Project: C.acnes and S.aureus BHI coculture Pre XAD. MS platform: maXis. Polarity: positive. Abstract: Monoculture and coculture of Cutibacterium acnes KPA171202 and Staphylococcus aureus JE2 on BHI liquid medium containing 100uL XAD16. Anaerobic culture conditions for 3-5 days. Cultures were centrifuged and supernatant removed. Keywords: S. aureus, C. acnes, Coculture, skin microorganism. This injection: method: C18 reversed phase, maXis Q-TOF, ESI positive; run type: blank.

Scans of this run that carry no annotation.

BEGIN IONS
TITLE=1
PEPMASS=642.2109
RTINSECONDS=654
429.086 111
373.073 146
371.100 141
361.021 120
360.027 213
359.025 363
357.068 114
356.071 326
355.070 981
303.021 280
301.059 185
300.060 199
299.063 682
286.008 107
285.009 512
281.048 104
239.074 81
238.080 342
237.079 999
225.043 304
223.062 398
167.056 188
END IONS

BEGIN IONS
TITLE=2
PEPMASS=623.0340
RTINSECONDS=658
623.032 952
558.015 366
541.011 125
540.006 999
478.988 49
477.988 402
475.994 254
457.980 57
455.990 222
415.974 132
413.978 179
411.983 60
393.970 207
351.961 119
349.964 44
331.955 109
291.940 59
289.942 97
287.946 50
269.939 49
204.976 49
125.993 52
END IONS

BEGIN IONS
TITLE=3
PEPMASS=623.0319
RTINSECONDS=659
623.033 911
559.017 56
558.016 298
541.008 102
540.007 999
477.990 409
475.993 219
457.982 72
455.986 162
415.973 130
413.975 171
411.977 46
393.971 236
353.954 59
351.961 93
333.951 52
331.955 144
329.960 50
309.952 52
291.944 52
289.947 71
269.936 47
END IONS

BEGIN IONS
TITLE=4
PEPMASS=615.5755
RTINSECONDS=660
615.577 999
571.409 60
559.519 51
445.138 53
266.181 64
257.151 56
239.093 51
216.986 51
END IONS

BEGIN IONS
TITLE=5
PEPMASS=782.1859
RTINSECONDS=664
782.189 999
431.088 113
373.088 94
372.100 82
371.102 92
362.026 82
361.027 166
360.029 174
359.028 156
358.069 173
357.068 452
356.071 268
355.069 315
301.060 198
300.066 165
299.063 213
286.011 80
285.011 92
225.061 96
224.066 99
223.064 191
167.056 102
END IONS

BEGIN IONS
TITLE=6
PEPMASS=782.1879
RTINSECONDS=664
782.187 999
431.086 74
374.092 60
373.095 61
372.103 59
371.100 62
362.028 58
361.027 144
360.028 90
359.030 86
358.069 123
357.067 284
356.070 191
355.069 212
301.058 160
300.064 131
299.060 193
287.007 68
285.009 71
225.060 99
224.064 68
223.062 119
END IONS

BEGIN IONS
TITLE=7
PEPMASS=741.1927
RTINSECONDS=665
739.505 141
497.264 88
429.079 76
416.039 69
415.039 135
361.031 77
360.031 267
359.026 564
355.070 187
344.978 189
341.016 103
301.061 127
300.064 338
299.060 999
285.009 130
281.049 145
240.095 94
239.096 277
225.042 299
221.081 70
167.054 311
149.044 278
END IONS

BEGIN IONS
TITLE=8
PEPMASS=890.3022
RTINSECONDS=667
782.184 44
373.098 56
371.103 107
360.026 48
355.070 76
354.145 44
267.003 42
217.066 41
133.107 127
132.101 999
118.083 51
END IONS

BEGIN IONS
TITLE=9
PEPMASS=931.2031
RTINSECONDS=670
931.206 999
432.085 92
431.087 68
429.089 63
374.087 82
373.079 72
371.102 85
361.032 106
360.026 83
359.026 164
357.070 102
356.072 217
355.068 280
303.017 62
301.060 157
300.060 131
299.060 199
285.008 70
282.066 56
228.022 56
223.064 266
167.057 87
END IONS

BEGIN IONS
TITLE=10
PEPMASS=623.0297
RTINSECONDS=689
623.033 728
558.017 213
541.011 91
540.005 999
478.991 72
477.989 456
475.991 250
457.979 69
455.987 276
415.976 162
413.981 130
393.972 260
373.966 62
355.075 64
353.948 57
351.957 72
331.951 205
311.947 64
291.938 81
290.928 65
289.947 89
269.937 119
END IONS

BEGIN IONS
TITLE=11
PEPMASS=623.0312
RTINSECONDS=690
623.032 722
558.022 391
541.005 129
540.005 999
477.990 341
475.991 167
457.981 52
455.988 221
415.977 100
413.977 110
411.976 53
394.976 58
393.971 183
391.978 64
353.955 87
351.963 145
333.948 60
331.957 51
309.948 49
290.933 72
289.940 53
125.994 62
END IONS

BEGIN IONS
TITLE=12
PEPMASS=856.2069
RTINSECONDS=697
856.208 999
431.092 52
373.096 117
371.104 58
362.027 55
361.026 132
360.034 52
359.065 76
359.028 124
358.068 178
357.067 281
356.071 222
355.070 282
343.018 43
303.019 54
301.061 93
300.059 91
299.062 187
286.011 39
285.009 102
223.060 56
167.053 64
END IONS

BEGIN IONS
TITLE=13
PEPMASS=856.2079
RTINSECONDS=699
856.205 999
432.089 65
430.092 38
373.098 58
372.105 49
371.102 80
361.028 97
360.031 89
359.031 86
358.065 83
357.068 293
356.071 219
355.071 270
301.060 130
300.062 101
299.064 106
287.007 62
286.013 52
285.008 50
225.045 66
224.065 40
223.064 65
END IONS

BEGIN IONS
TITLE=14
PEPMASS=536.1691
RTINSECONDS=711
415.036 212
359.029 71
346.974 59
345.979 49
344.980 233
341.022 52
326.964 46
301.058 100
300.059 305
299.060 999
283.030 47
282.279 170
281.050 116
241.092 37
240.096 49
239.096 84
225.040 44
223.065 48
176.068 45
168.058 45
167.055 420
149.043 64
END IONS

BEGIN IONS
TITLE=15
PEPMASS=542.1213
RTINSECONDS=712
542.123 999
498.990 30
418.034 66
346.986 69
304.051 30
303.059 73
302.061 109
301.060 163
299.065 118
284.168 35
283.042 33
239.089 43
231.122 33
169.055 93
167.055 110
END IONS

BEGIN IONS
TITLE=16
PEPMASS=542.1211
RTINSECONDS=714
542.120 999
419.035 29
418.033 37
359.046 33
345.974 32
303.055 38
302.058 79
301.057 126
300.059 113
299.063 52
288.002 26
256.257 26
229.010 26
225.041 33
224.080 25
223.062 30
210.152 24
169.052 44
168.054 56
167.057 51
END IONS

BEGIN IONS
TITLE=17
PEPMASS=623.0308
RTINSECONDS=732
623.036 999
621.432 155
620.321 87
558.016 181
540.004 866
477.987 310
475.995 397
457.982 132
455.989 182
415.972 147
413.977 232
395.961 93
393.972 254
371.955 82
354.943 182
351.964 233
333.951 118
331.955 226
290.935 90
287.947 158
225.081 78
189.048 81
END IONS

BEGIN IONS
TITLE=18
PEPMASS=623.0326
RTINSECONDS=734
623.031 625
559.022 135
558.010 280
541.006 94
540.008 999
496.014 103
477.989 318
475.998 214
455.987 117
434.965 89
415.973 116
413.976 153
395.176 150
393.971 144
351.959 136
349.962 100
329.953 84
291.932 89
248.990 100
241.044 88
203.958 94
176.072 126
END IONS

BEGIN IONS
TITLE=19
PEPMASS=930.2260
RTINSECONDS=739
930.222 999
447.124 99
429.093 90
377.081 84
375.074 121
374.087 161
373.094 199
372.098 187
361.029 114
360.027 195
359.023 212
358.068 118
357.064 153
356.072 248
355.067 337
301.054 118
300.060 138
299.064 155
225.059 152
223.063 148
176.065 83
167.063 81
END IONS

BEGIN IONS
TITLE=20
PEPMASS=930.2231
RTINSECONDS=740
930.222 999
431.086 104
430.088 98
429.083 115
373.097 150
372.106 96
371.096 164
362.022 124
361.022 123
360.029 100
359.026 104
358.062 177
357.066 315
356.070 382
355.068 560
301.060 144
300.064 110
299.060 227
285.003 110
225.055 89
223.068 102
167.054 92
END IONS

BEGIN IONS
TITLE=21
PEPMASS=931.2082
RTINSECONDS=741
931.212 715
929.222 999
929.041 47
729.002 49
432.095 44
431.107 53
431.084 54
374.070 41
373.113 54
371.110 113
363.022 46
361.018 73
359.022 41
357.073 106
356.069 98
355.064 54
302.061 47
301.056 78
299.054 77
227.039 39
226.033 51
225.045 61
END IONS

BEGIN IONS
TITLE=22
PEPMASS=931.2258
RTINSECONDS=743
929.218 999
432.084 74
431.081 50
374.087 35
373.095 77
371.105 34
362.022 56
361.020 164
360.027 105
359.074 45
359.025 112
358.068 148
357.068 212
356.071 100
355.065 178
303.006 40
300.058 47
299.056 140
287.014 39
286.011 63
239.090 45
223.062 87
END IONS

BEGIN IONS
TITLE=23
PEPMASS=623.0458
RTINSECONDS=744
621.408 183
578.177 120
558.010 387
541.005 404
539.997 999
477.984 331
457.971 130
455.978 431
415.974 116
395.954 120
393.964 232
373.967 175
352.935 128
351.959 151
349.146 111
324.131 180
291.953 177
290.943 165
287.941 188
274.937 172
245.934 209
216.077 133
END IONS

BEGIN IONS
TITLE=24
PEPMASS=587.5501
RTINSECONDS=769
587.548 999
570.236 55
365.042 50
313.068 48
266.144 47
176.064 62
END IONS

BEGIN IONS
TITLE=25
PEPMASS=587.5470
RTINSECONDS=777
587.548 999
584.277 36
473.209 31
427.769 29
386.978 29
297.125 29
147.000 30
133.983 31
END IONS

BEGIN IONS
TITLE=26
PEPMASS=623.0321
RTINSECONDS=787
623.030 999
558.015 305
541.004 97
540.005 946
478.985 43
477.989 361
475.993 220
457.983 50
455.988 161
415.973 145
413.975 122
393.970 204
391.975 47
373.966 48
353.957 49
351.958 67
331.953 119
329.956 41
291.937 53
289.945 57
287.946 41
204.973 45
END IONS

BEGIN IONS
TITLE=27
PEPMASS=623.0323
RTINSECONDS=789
623.031 999
559.015 40
558.016 296
541.007 117
540.006 943
478.989 44
477.989 377
475.994 192
457.982 64
455.986 159
415.972 121
413.977 100
393.970 186
373.960 44
353.951 46
351.961 103
331.954 97
329.958 42
291.937 49
289.944 58
287.947 42
125.990 39
END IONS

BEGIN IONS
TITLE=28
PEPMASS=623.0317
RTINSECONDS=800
623.033 922
559.021 39
558.017 332
541.009 102
540.006 999
478.989 45
477.990 345
475.995 239
457.982 72
455.988 217
415.973 139
413.976 141
393.972 235
373.963 43
353.956 41
351.961 98
333.949 42
331.953 118
290.931 41
289.942 64
287.949 42
269.938 50
END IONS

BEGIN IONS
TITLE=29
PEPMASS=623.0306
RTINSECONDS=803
623.031 930
558.016 325
541.008 120
540.005 999
478.987 44
477.989 401
475.991 222
457.982 59
455.988 209
415.970 138
413.975 150
393.970 231
373.964 45
353.956 48
351.960 80
331.953 116
329.959 41
290.928 44
289.943 59
287.947 45
269.937 41
END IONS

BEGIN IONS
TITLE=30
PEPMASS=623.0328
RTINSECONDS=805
623.030 972
558.015 359
541.006 118
540.004 999
478.986 60
477.988 404
475.992 248
457.981 68
455.985 213
415.971 152
413.975 136
395.964 40
393.969 213
353.953 44
351.959 84
333.948 41
331.952 117
329.957 46
290.929 56
289.943 73
287.947 44
269.938 43
END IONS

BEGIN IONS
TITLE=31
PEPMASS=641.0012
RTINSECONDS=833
640.997 151
602.025 999
566.645 133
517.993 111
436.133 124
428.973 107
424.209 107
291.970 113
290.988 110
239.128 107
143.110 122
END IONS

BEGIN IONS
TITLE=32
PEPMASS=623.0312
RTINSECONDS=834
623.031 967
559.021 47
558.016 341
541.008 131
540.005 999
478.987 41
477.989 380
475.993 215
457.983 60
455.987 179
415.971 132
413.977 123
393.970 215
353.955 39
351.960 74
331.953 109
329.957 38
289.943 66
287.947 46
269.937 47
END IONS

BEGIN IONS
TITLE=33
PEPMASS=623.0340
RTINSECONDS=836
558.050 362
557.995 175
541.042 128
540.982 59
540.041 999
539.980 511
539.855 113
478.019 391
476.023 209
475.975 118
458.009 82
456.010 193
415.999 161
414.004 151
393.993 231
393.948 94
353.973 73
351.976 101
331.973 103
289.961 84
287.964 55
269.948 61
END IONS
